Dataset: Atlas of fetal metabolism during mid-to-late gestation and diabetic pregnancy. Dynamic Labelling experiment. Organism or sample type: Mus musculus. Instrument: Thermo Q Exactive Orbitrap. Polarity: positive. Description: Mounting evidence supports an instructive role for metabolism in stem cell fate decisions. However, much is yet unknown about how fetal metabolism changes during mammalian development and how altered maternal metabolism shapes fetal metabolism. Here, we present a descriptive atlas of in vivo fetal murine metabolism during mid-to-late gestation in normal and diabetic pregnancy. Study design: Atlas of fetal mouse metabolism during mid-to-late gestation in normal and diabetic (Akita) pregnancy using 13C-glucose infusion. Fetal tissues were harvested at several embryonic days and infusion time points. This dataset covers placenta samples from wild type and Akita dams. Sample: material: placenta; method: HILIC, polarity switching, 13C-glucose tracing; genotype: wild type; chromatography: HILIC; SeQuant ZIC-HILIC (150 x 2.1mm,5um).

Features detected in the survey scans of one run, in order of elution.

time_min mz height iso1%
0.12 402.8813 3.1e4 -
0.12 592.8271 1.8e4 -
0.12 570.8455 1.3e4 -
0.12 256.0582 1.0e4 -
0.18 191.1638 4.9e3 -
0.35 262.1431 2.5e3 -
0.40 280.0958 3.0e3 -
0.40 130.0319 2.6e3 -
0.40 297.1587 2.1e3 -
0.46 601.7976 3.8e3 -
0.46 482.4037 2.3e3 -
0.46 137.0708 2.1e3 -
0.51 544.7954 1.0e4 -
0.51 464.8328 3.6e3 -
0.51 130.0650 2.9e3 -
0.57 80.9483 2.5e4 -
0.57 928.6600 7.4e3 -
0.57 906.6763 2.7e3 -
0.62 716.7298 4.4e3 -
0.62 445.1187 2.7e3 -
0.62 132.0652 2.5e3 -
0.68 400.8363 1.0e4 -
0.68 756.7496 3.5e3 -
0.68 241.2156 2.2e3 -
0.73 292.8754 5.9e4 -
0.73 398.8395 3.2e4 -
0.73 438.8319 1.9e4 -
0.73 504.8034 1.6e4 -
0.73 610.7674 1.2e4 -
0.73 612.7641 3.9e3 -
0.73 188.9088 3.7e3 -
0.79 332.8678 3.8e4 -
0.79 294.8725 1.9e4 -
0.79 128.9602 6.9e3 -
0.79 506.8004 6.2e3 -
0.79 650.7588 5.3e3 -
0.79 652.7576 2.7e3 -
0.79 126.1024 2.5e3 -
0.79 101.0712 2.4e3 -
0.79 212.1639 2.4e3 -
0.79 110.1047 2.3e3 -
0.79 300.1433 1.9e3 -
0.84 334.8647 1.2e4 -
0.84 350.8339 1.1e4 -
0.84 228.9010 9.4e3 -
0.84 440.8285 6.4e3 -
0.84 392.8231 5.3e3 -
0.84 562.7618 4.9e3 -
0.84 588.7851 4.0e3 -
0.84 778.7300 3.4e3 -
0.84 269.9907 3.1e3 -
0.84 498.7869 2.9e3 -
0.90 226.9040 2.8e4 -
0.90 82.9453 1.3e4 -
0.90 186.9117 1.0e4 -
0.90 352.8309 7.2e3 -
0.90 292.0347 7.2e3 -
0.90 456.7977 7.2e3 -
0.90 286.8593 6.9e3 -
0.90 496.7898 5.0e3 -
0.90 546.7928 4.1e3 -
0.90 602.7537 3.9e3 -
0.90 564.7585 3.8e3 -
0.90 460.8394 3.3e3 -
0.90 930.6562 3.0e3 -
0.90 185.1170 2.8e3 -
0.90 206.0665 2.6e3 -
0.90 225.1228 2.4e3 -
0.95 80.9483 3.0e4 -
0.95 284.8625 9.4e3 -
0.95 566.8035 4.6e3 -
0.95 668.7256 3.1e3 -
0.95 270.8938 2.7e3 -
0.95 243.1482 2.4e3 -
0.95 173.1362 2.4e3 -
0.95 380.1724 1.9e3 -
1.01 458.7946 4.7e3 -
1.01 212.0803 4.6e3 -
1.01 314.0166 3.7e3 -
1.01 120.9403 3.4e3 -
1.01 178.8986 3.1e3 -
1.01 840.7307 3.0e3 -
1.01 272.2576 2.8e3 -
1.01 244.8700 2.7e3 -
1.01 112.0950 2.6e3 -
1.01 712.7852 2.4e3 -
1.07 390.8264 8.3e3 -
1.07 294.0318 2.8e3 -
1.07 432.2791 2.4e3 -
1.12 169.0886 3.7e3 -
1.12 240.1700 3.3e3 -
1.12 123.0916 2.7e3 -
1.12 149.0199 2.3e3 -
1.12 231.1334 2.2e3 -
1.12 112.1296 2.2e3 -
1.12 251.2000 2.2e3 -
1.12 115.0504 2.0e3 -
1.12 182.0843 2.0e3 -
1.17 694.7489 3.1e3 -
1.17 261.1590 2.9e3 -
1.17 169.0969 2.7e3 -
1.23 212.1049 1.1e4 -
1.23 203.1833 3.5e3 -
1.23 156.0418 3.5e3 -
1.23 91.0951 2.7e3 -
1.23 245.1488 2.6e3 -
1.23 138.0910 2.5e3 -
1.23 280.1615 2.4e3 -
1.23 134.0711 2.4e3 -
1.23 101.1156 2.3e3 -
1.23 124.0967 2.2e3 -
1.23 227.1386 2.1e3 -
1.23 252.9967 2.1e3 -
1.23 376.2583 2.1e3 -
1.28 144.1381 3.1e3 -
1.28 804.7538 3.1e3 -
1.28 126.0661 2.3e3 -
1.34 143.0394 2.6e3 -
1.40 112.1083 3.9e4 -
1.40 396.8474 3.0e3 -
1.40 420.8656 2.5e3 -
1.40 200.2005 2.4e3 -
1.40 172.1692 2.3e3 -
1.57 250.0503 5.0e4 -
1.57 383.2164 4.1e4 -
1.57 213.0937 1.5e4 -
1.57 216.0660 1.2e4 -
1.86 828.5478 6.4e4 -
1.86 186.2211 4.6e4 -
1.97 648.4604 5.0e4 -
1.97 83.0608 3.3e4 -
2.02 204.1226 6.2e4 -
2.02 122.0964 5.6e4 -
2.02 186.1121 5.4e4 -
2.02 217.1065 5.4e4 -
2.02 313.1745 4.0e4 -
2.02 171.1376 1.9e4 -
2.07 172.0965 6.2e4 -
2.07 116.0707 5.9e4 -
2.07 185.1165 5.5e4 -
2.07 226.1433 4.9e4 -
2.07 126.0913 4.6e4 -
2.07 158.0809 4.1e4 -
2.07 174.1486 3.8e4 -
2.07 117.0910 3.5e4 -
2.07 155.0700 2.9e4 -
2.07 151.0751 2.5e4 -
2.07 136.0755 2.4e4 -
2.07 117.0699 2.1e4 -
2.07 137.0595 2.0e4 -
2.07 187.1261 1.8e4 -
2.12 156.1017 6.4e4 -
2.12 146.0268 5.7e4 -
2.12 193.0944 5.2e4 -
2.12 300.2887 4.7e4 -
2.12 202.1798 4.1e4 -
2.12 380.8733 3.5e4 -
2.12 186.1234 3.3e4 -
2.12 139.0751 3.1e4 -
2.12 166.9746 2.8e4 -
2.12 213.0937 2.6e4 -
2.12 446.8451 2.5e4 -
2.12 125.1073 2.4e4 -
2.12 112.0873 2.1e4 -
2.12 151.0962 1.8e4 -
2.18 90.0917 5.0e4 -
2.18 292.8754 4.2e4 -
2.18 212.0841 4.0e4 -
2.18 146.0599 3.4e4 -
2.18 141.1132 3.3e4 -
2.18 115.0948 2.9e4 -
2.18 120.1019 2.8e4 -
2.18 112.1080 2.6e4 -
2.18 227.1749 2.6e4 -
2.18 194.1173 2.3e4 -
2.18 398.8394 2.3e4 -
2.18 212.0811 1.4e4 -
2.18 74.0969 9.6e3 -
2.18 170.0808 7.8e3 -
2.18 334.8648 7.5e3 -
2.23 167.0700 3.1e4 -
2.23 332.8678 2.7e4 -
2.23 226.9040 2.1e4 -
2.23 229.0442 1.5e4 -
2.23 251.0260 1.2e4 -
2.23 291.0182 8.4e3 -
2.23 186.9118 6.7e3 -
2.23 286.8594 6.0e3 -
2.23 544.7951 5.8e3 -
2.23 610.7670 5.0e3 -
2.29 208.1540 4.8e4 9
2.29 222.0521 3.5e4 -
2.29 303.1986 1.3e4 -
2.29 284.8624 1.1e4 -
2.29 350.8337 1.0e4 -
2.29 228.9011 7.7e3 -
2.29 173.1282 7.5e3 -
2.29 183.1124 7.2e3 -
2.29 456.7975 6.3e3 -
2.29 234.1844 5.3e3 -
